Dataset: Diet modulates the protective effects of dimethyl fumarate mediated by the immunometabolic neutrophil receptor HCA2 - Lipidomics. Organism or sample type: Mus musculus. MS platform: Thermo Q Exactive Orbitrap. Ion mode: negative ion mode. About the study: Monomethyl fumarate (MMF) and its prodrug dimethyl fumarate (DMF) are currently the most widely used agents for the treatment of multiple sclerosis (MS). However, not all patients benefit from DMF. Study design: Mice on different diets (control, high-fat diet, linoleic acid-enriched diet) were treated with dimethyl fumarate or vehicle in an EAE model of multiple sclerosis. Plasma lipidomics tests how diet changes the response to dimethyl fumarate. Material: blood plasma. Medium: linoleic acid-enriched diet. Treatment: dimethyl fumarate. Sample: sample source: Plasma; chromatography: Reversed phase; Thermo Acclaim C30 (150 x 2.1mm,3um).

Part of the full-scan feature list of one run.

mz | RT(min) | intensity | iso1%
297.153 | 1.99 | 5.9e5 | 20
617.274 | 1.99 | 5.3e4 | -
350.125 | 1.99 | 5.1e4 | -
445.257 | 2.03 | 7.5e4 | -
331.264 | 2.05 | 4.1e4 | -
297.207 | 2.08 | 1.0e5 | 23
485.069 | 2.10 | 1.9e5 | 32
351.181 | 2.10 | 5.8e4 | -
307.191 | 2.12 | 1.1e5 | 18
610.315 | 2.15 | 1.4e5 | 39
334.206 | 2.15 | 7.1e4 | -
593.273 | 2.15 | 7.0e4 | -
688.997 | 2.15 | 6.3e4 | -
550.294 | 2.17 | 1.2e5 | -
321.174 | 2.17 | 4.3e4 | -
586.315 | 2.21 | 7.4e5 | 30
309.174 | 2.21 | 6.3e5 | 15
526.294 | 2.21 | 3.7e5 | 26
309.207 | 2.21 | 2.4e5 | -
315.254 | 2.21 | 2.2e5 | 20
569.273 | 2.21 | 8.6e4 | -
419.280 | 2.21 | 6.0e4 | -
643.289 | 2.25 | 1.8e5 | 29
536.299 | 2.25 | 1.7e5 | 35
321.207 | 2.25 | 1.5e5 | -
501.300 | 2.25 | 1.0e5 | -
664.248 | 2.25 | 6.8e4 | -
498.263 | 2.25 | 6.6e4 | -
476.278 | 2.25 | 4.5e4 | -
979.600 | 2.27 | 5.5e5 | 57
580.287 | 2.27 | 5.3e5 | 32
1029.616 | 2.27 | 2.4e5 | -
648.275 | 2.27 | 1.8e5 | 37
811.297 | 2.27 | 1.4e5 | -
630.302 | 2.27 | 1.3e5 | -
780.366 | 2.27 | 1.1e5 | -
758.384 | 2.27 | 1.0e5 | -
716.262 | 2.27 | 9.1e4 | -
818.317 | 2.27 | 8.6e4 | -
761.506 | 2.27 | 7.9e4 | 52
